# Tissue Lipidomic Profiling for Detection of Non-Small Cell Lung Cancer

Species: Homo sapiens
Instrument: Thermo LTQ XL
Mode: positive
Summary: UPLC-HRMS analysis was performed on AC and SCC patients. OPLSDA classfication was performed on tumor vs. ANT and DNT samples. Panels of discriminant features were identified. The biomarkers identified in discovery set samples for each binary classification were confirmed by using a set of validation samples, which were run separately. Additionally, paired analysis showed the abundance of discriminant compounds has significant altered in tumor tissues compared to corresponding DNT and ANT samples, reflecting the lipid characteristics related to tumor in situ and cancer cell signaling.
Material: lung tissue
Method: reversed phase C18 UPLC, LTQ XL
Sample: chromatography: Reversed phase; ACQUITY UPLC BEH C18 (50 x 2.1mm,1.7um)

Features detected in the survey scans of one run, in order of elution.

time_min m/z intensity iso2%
0.58 137.0706 2.3e5 -
0.58 160.1331 2.0e5 -
0.58 133.1049 1.8e5 -
0.58 218.2115 1.1e5 -
0.58 162.1096 6.4e4 -
0.58 130.0859 5.2e4 -
0.58 120.1015 4.9e4 -
0.58 189.3457 2.2e4 -
0.74 120.0650 1.9e5 -
0.74 290.2690 1.7e5 -
0.74 547.1046 1.4e5 -
0.74 182.0810 1.4e5 -
0.74 283.7562 1.3e5 -
0.74 197.2164 1.2e5 -
0.74 146.1173 1.1e5 -
0.74 156.0764 1.1e5 -
0.74 119.0891 1.0e5 -
0.74 106.0493 9.9e4 -
0.74 144.1017 8.3e4 -
0.74 273.5078 8.1e4 -
0.74 314.2687 7.1e4 -
0.74 218.1385 7.0e4 -
0.74 199.0786 7.0e4 -
0.74 199.0813 4.8e4 -
0.74 199.0747 4.6e4 -
0.74 205.0972 4.5e4 -
0.74 167.0895 4.0e4 -
0.74 260.1858 3.6e4 -
0.74 104.0703 3.2e4 -
0.74 189.3367 3.0e4 -
0.74 189.3733 2.9e4 -
0.74 189.3533 2.8e4 -
0.74 189.3627 2.6e4 -
0.74 189.3655 2.5e4 -
0.74 189.3504 2.5e4 -
0.74 197.2959 2.5e4 -
0.74 189.3594 2.5e4 -
0.74 189.3680 2.4e4 -
0.74 197.1351 2.3e4 -
0.74 312.2519 2.2e4 -
0.89 370.2947 1.7e5 -
0.89 278.2477 1.3e5 -
0.89 294.2429 5.3e4 -
1.04 114.0657 7.6e4 -
1.04 199.0778 3.8e4 -
1.04 284.2951 2.4e4 -
1.20 348.2867 8.0e4 -
1.35 650.4371 4.9e4 -
1.65 524.3564 7.0e4 -
1.65 197.2184 6.7e4 -
1.65 622.4061 4.4e4 -
1.81 296.2945 4.6e4 -
1.96 538.3855 4.8e4 -
1.96 828.5363 2.7e4 -
2.11 426.4663 5.5e4 -
2.12 426.3570 5.5e4 -
2.12 813.5711 4.8e4 -
2.12 836.0859 2.7e4 -
2.13 468.3441 2.1e5 -
2.13 533.7168 3.1e4 -
2.13 830.5527 2.2e4 -
2.15 562.4213 2.5e4 -
2.16 792.0602 5.0e4 -
2.18 177.0337 7.9e4 -
2.18 519.0411 2.4e4 -
2.18 656.5294 2.3e4 -
2.20 769.5464 8.7e4 -
2.20 328.3207 6.5e4 -
2.21 311.0133 3.5e4 -
2.23 791.5608 1.2e5 -
2.23 747.5332 1.0e5 -
2.23 725.5202 1.0e5 -
2.23 744.4307 5.6e4 -
2.23 812.5414 3.9e4 11
2.23 612.5032 2.3e4 -
2.24 500.4662 2.9e4 -
2.24 447.3252 2.6e4 -
2.26 565.5662 1.8e5 -
2.26 508.4351 1.0e5 -
2.26 566.3865 2.6e4 -
2.27 950.6344 6.8e4 18
2.27 737.3293 2.3e4 -
2.29 703.5067 9.3e4 -
2.29 698.5765 2.5e4 -
2.30 589.5642 4.6e4 -
2.30 806.5527 4.0e4 -
2.30 1130.0350 2.5e4 -
2.32 197.2066 2.6e4 -
2.32 593.5698 2.4e4 -
2.33 301.3215 2.2e5 -
2.33 681.4936 6.7e4 -
2.33 1156.0519 3.5e4 38
2.35 615.5798 1.9e5 5
2.35 1182.0659 4.7e4 37
2.36 348.2658 6.7e4 8
2.36 512.3932 4.5e4 -
2.38 770.4952 4.1e4 -
2.38 593.5759 3.6e4 -
2.38 679.5902 2.8e4 -
2.38 1344.9551 2.2e4 -
2.39 659.4804 7.6e4 -
2.39 353.2580 3.9e4 -
2.39 197.2155 3.4e4 -
2.39 971.8312 2.8e4 -
2.39 593.6241 2.3e4 -
2.39 945.8151 2.3e4 -
2.41 1208.0814 5.8e4 40
2.41 310.3173 4.7e4 -
2.42 1256.9014 3.2e4 -
2.42 1300.9268 2.5e4 -
2.42 619.5813 2.4e4 -
2.42 619.6482 2.2e4 -
2.44 118.0858 2.2e5 -
2.44 310.3040 4.2e4 -
2.44 619.5944 3.7e4 -
2.45 578.4170 2.6e4 -
2.45 197.2115 2.3e4 -
2.48 790.5589 2.2e5 -
2.48 615.4553 1.2e5 -
2.48 637.4671 1.0e5 -
2.48 1212.8764 2.9e4 27
2.48 796.5104 2.5e4 -
2.51 298.3104 2.3e4 -
2.53 591.5820 1.8e5 -
2.53 593.4419 9.9e4 -
2.55 816.5744 6.9e4 -
2.55 486.3355 2.6e4 -
2.56 353.3523 5.4e4 -
2.56 1168.8491 3.6e4 25
2.58 571.9299 4.1e4 -
2.59 367.3356 6.7e4 -
2.62 571.4285 8.5e4 -
2.62 710.6440 5.6e4 14
2.62 647.6439 5.6e4 -
2.62 401.3409 4.5e4 -
2.62 536.3699 3.9e4 -
2.62 1124.8227 3.4e4 28
2.64 372.2926 2.6e4 -
2.65 510.3546 1.1e5 -
2.65 549.4152 9.2e4 -
2.65 142.0261 4.8e4 -
2.67 1080.7973 3.6e4 22
2.69 369.3513 1.1e5 -
2.69 661.4271 1.0e5 6
2.70 118.0858 2.2e5 -
2.70 490.4242 4.0e4 -
2.72 527.4018 9.5e4 -
2.72 227.1643 2.9e4 -
2.73 1036.7707 4.2e4 16
2.73 172.1331 4.1e4 -
2.73 469.4354 3.8e4 -
2.75 478.3880 3.2e4 -
2.75 812.5422 2.8e4 -
2.77 162.1123 1.5e5 -
2.77 796.5474 3.4e4 -
2.77 524.4298 2.3e4 -
2.80 505.3888 7.5e4 -
2.80 992.7449 3.8e4 21
2.80 838.5579 2.7e4 -
2.85 490.3437 4.2e4 -
2.85 483.3758 4.1e4 -
2.86 104.1065 1.9e5 -
2.86 814.5594 1.8e5 6
2.86 948.7184 5.0e4 12
2.88 368.4247 3.9e4 -
2.91 121.1219 1.7e5 -
2.93 904.6923 5.0e4 16
2.94 132.1016 2.1e5 -
2.94 177.0337 1.2e5 -
2.94 538.1434 2.9e4 24
2.96 856.5694 6.6e4 -
2.97 118.0858 2.2e5 -
3.01 932.6252 2.0e5 -
3.01 860.6661 5.4e4 10
3.02 104.1065 1.5e5 -
3.04 622.4434 6.4e4 6
3.05 840.5743 4.8e4 8
3.05 463.3774 3.6e4 -
3.07 118.0858 2.0e5 -
3.07 538.4222 6.6e4 -
3.07 564.4379 4.3e4 -
3.09 816.6400 5.2e4 10
3.14 540.4251 3.2e4 -
3.15 494.3597 1.0e5 2
3.15 962.6712 7.4e4 18
3.15 103.8507 4.3e4 -
3.15 103.9621 2.3e4 -
3.15 955.5684 2.3e4 21
3.17 772.6137 4.9e4 11
3.17 480.4037 2.3e4 -
3.18 435.3466 2.0e5 -
3.18 121.1219 1.8e5 -
3.18 116.1429 2.9e4 -
3.25 377.2836 3.4e4 -
3.26 510.4511 1.7e5 3
3.26 728.5873 4.3e4 -
3.30 484.4355 1.5e5 -
3.30 610.4308 1.1e5 6
3.33 118.0858 1.8e5 -
3.33 177.0338 1.4e5 -
3.33 642.4358 6.3e4 8
3.33 130.1587 3.2e4 -
3.35 250.9561 4.1e4 -
3.35 670.4668 2.9e4 -
3.35 546.3908 2.6e4 -
3.35 168.1229 2.3e4 -
3.36 312.3261 1.1e5 -
3.36 684.5612 4.8e4 -
3.36 528.4976 3.7e4 -
3.38 171.1491 8.6e4 -
3.38 195.1226 2.6e4 -
3.41 311.0135 1.3e5 -
3.41 488.3935 4.1e4 -
3.41 141.1132 3.7e4 -
3.41 436.3415 2.8e4 -
3.41 242.1752 2.5e4 -
3.43 516.4249 2.3e4 -
3.46 118.0858 1.9e5 -
3.46 464.3727 4.6e4 -
3.48 429.4046 8.9e4 -
3.48 640.5351 4.9e4 5
3.49 536.4667 1.4e5 3
3.51 419.3154 1.5e5 -
3.51 818.5904 9.5e4 -
3.56 788.5424 5.7e4 -
3.56 475.3566 4.1e4 -
3.56 619.6125 2.8e4 -
3.56 824.5789 2.4e4 -
3.60 596.5084 3.2e4 -
3.60 406.3283 2.4e4 -
3.64 360.3236 2.2e5 -
3.64 1268.1779 8.8e4 37
3.64 675.6503 8.3e4 -
3.64 105.0418 4.3e4 -
3.64 338.3544 3.6e4 -
3.64 675.6432 3.3e4 -
3.64 676.6994 3.1e4 -
3.64 675.7253 2.2e4 -
3.68 697.6570 1.2e5 -
3.68 623.6443 7.3e4 -
3.68 1029.9095 4.0e4 -
3.68 329.3527 3.5e4 -
3.68 735.6543 2.8e4 -
3.68 780.5163 2.7e4 -
3.75 560.5029 1.1e5 -
3.75 407.3514 7.5e4 -
3.75 552.4826 3.3e4 -
3.75 514.3670 3.0e4 -
3.75 510.4868 2.2e4 -
3.79 774.5643 1.7e5 8
3.83 121.1219 1.9e5 -
3.83 606.4488 1.0e5 4
3.83 790.5585 4.5e4 -
3.83 455.4564 3.1e4 -
3.83 756.5164 2.7e4 -
3.87 796.5483 1.3e5 -
3.87 818.5903 1.2e5 8
3.87 508.4561 4.0e4 -
3.87 568.4265 2.7e4 -
3.91 429.4046 6.5e4 -
3.91 782.5323 3.3e4 -
3.91 162.1123 2.9e4 -
3.95 816.5745 1.1e5 -
3.95 822.5634 5.8e4 -
3.95 130.1586 3.3e4 -
3.95 141.1132 2.7e4 -
3.95 423.3460 2.2e4 -
3.99 550.3918 1.9e5 -
3.99 464.4301 4.7e4 -
4.03 536.5030 2.1e5 5
4.03 632.4642 3.2e4 -
4.03 488.3719 3.1e4 -
4.07 509.3232 1.6e5 3
4.07 958.7547 7.0e4 -
4.07 963.7095 5.7e4 -
4.07 538.3856 4.8e4 -
4.11 434.3750 5.3e4 -
4.11 420.4043 4.8e4 -
4.11 698.4980 3.9e4 -
4.18 121.1219 2.2e5 -
4.18 816.5748 1.5e5 -
4.22 174.1600 7.9e4 -
4.22 840.5741 5.7e4 -
4.22 756.5165 5.4e4 -
4.22 431.3516 3.8e4 -
4.26 647.5119 1.7e5 6
4.26 786.5277 6.4e4 7
4.26 612.1626 5.0e4 25
4.26 250.9560 4.6e4 -
4.26 812.5430 3.8e4 -
4.26 780.5159 2.6e4 -
4.30 860.5430 9.0e4 10
4.30 782.5327 4.4e4 -
4.30 590.4532 2.4e4 -
4.34 419.3514 4.7e4 -
4.34 568.3845 3.2e4 -
4.34 600.5551 2.7e4 -
4.34 780.5526 2.4e4 -
4.38 842.5897 7.5e4 12
4.38 838.5583 2.5e4 -
4.46 368.3883 6.3e4 -
4.46 676.4899 3.2e4 -
4.50 429.4046 1.5e5 -
4.50 385.3503 1.1e5 -
4.50 141.1131 2.8e4 -
4.53 566.4539 1.9e5 -
4.53 436.3414 3.4e4 -
4.53 548.4062 3.4e4 -
4.53 116.1429 3.3e4 -
4.53 594.4484 2.6e4 -
4.57 796.5472 3.1e4 -
4.57 808.5838 2.5e4 -
4.61 738.5059 4.5e4 -
4.61 522.3906 2.5e4 -
4.65 538.4824 2.2e5 -
4.65 618.4851 1.6e5 4
4.65 764.5217 5.6e4 -
4.65 830.4506 3.4e4 -
4.65 750.5637 2.7e4 -
4.69 448.3906 2.3e5 -
4.69 502.4093 1.4e5 -
4.69 469.3643 6.0e4 -
4.69 464.4090 4.8e4 -
4.69 915.7406 4.7e4 21
4.69 447.3822 3.4e4 -
4.69 492.4398 2.9e4 -
4.73 893.7588 1.2e5 15
4.73 776.5795 6.7e4 9
4.73 735.5639 4.0e4 -
4.77 774.5643 1.7e5 -
4.77 451.3775 1.1e5 -
4.77 614.4983 5.4e4 -
4.77 772.5472 3.5e4 -
4.81 856.5120 7.2e4 13
4.81 886.5583 4.2e4 12
4.81 453.3328 2.6e4 -
4.81 564.4976 2.6e4 -
4.85 640.5140 4.2e4 -
4.89 661.5270 9.4e4 -
4.89 752.5215 5.5e4 11
4.89 816.5739 3.2e4 -
4.93 828.5531 1.1e5 14
4.93 818.5897 3.7e4 -
4.93 786.5265 3.6e4 -
4.93 528.5487 2.5e4 -
4.97 700.5168 3.3e4 -
4.97 513.5198 2.6e4 -
5.00 802.5954 1.0e5 11
5.00 366.3727 9.8e4 -
5.00 731.7379 5.4e4 -
5.00 703.7065 4.8e4 -
5.04 800.5796 2.2e5 -
5.04 102.0908 9.1e4 -
5.04 924.5590 8.2e4 12
5.04 705.7225 8.1e4 -
5.04 894.5995 7.3e4 17
5.04 340.3570 4.9e4 -
5.04 679.7068 4.8e4 -
5.08 824.5789 1.1e5 -
5.08 862.5578 5.3e4 -
5.08 677.6910 5.2e4 -
5.08 878.5687 4.9e4 -
5.08 687.5425 3.9e4 -
5.12 796.5473 5.6e4 -
5.12 634.4797 5.4e4 -
5.12 103.1112 3.9e4 -
5.12 776.5211 3.3e4 -
5.12 799.5658 2.9e4 -
5.12 675.6753 2.2e4 -
5.16 826.5953 1.1e5 -
5.16 712.5265 2.4e4 -
5.16 888.5734 2.2e4 -
5.20 702.5059 6.9e4 -
5.20 832.5098 4.4e4 16
5.24 698.4986 1.9e5 7
5.24 858.4810 8.1e4 17
5.24 691.5369 4.4e4 -
5.24 822.5630 2.4e4 -
5.27 1019.7729 2.3e5 16
5.27 537.3542 1.9e5 -
5.27 1035.7464 4.7e4 -
5.27 129.1079 3.1e4 -
5.31 516.4010 1.1e5 -
5.31 517.4430 7.0e4 -
5.31 355.2810 4.2e4 -
5.31 725.5581 3.8e4 -
5.31 650.5341 3.7e4 -
5.31 516.4902 2.9e4 -
5.31 544.4793 2.7e4 -
5.31 516.3689 2.7e4 -
5.31 544.4726 2.5e4 -
5.31 516.3388 2.4e4 -
5.31 516.4842 2.3e4 -
5.31 516.5049 2.2e4 -
5.35 814.5588 1.6e5 -
5.35 850.5425 3.3e4 -
5.35 1226.8063 2.9e4 35
5.35 100.0638 2.7e4 -
5.35 516.3962 2.6e4 -
5.35 816.5647 2.4e4 -
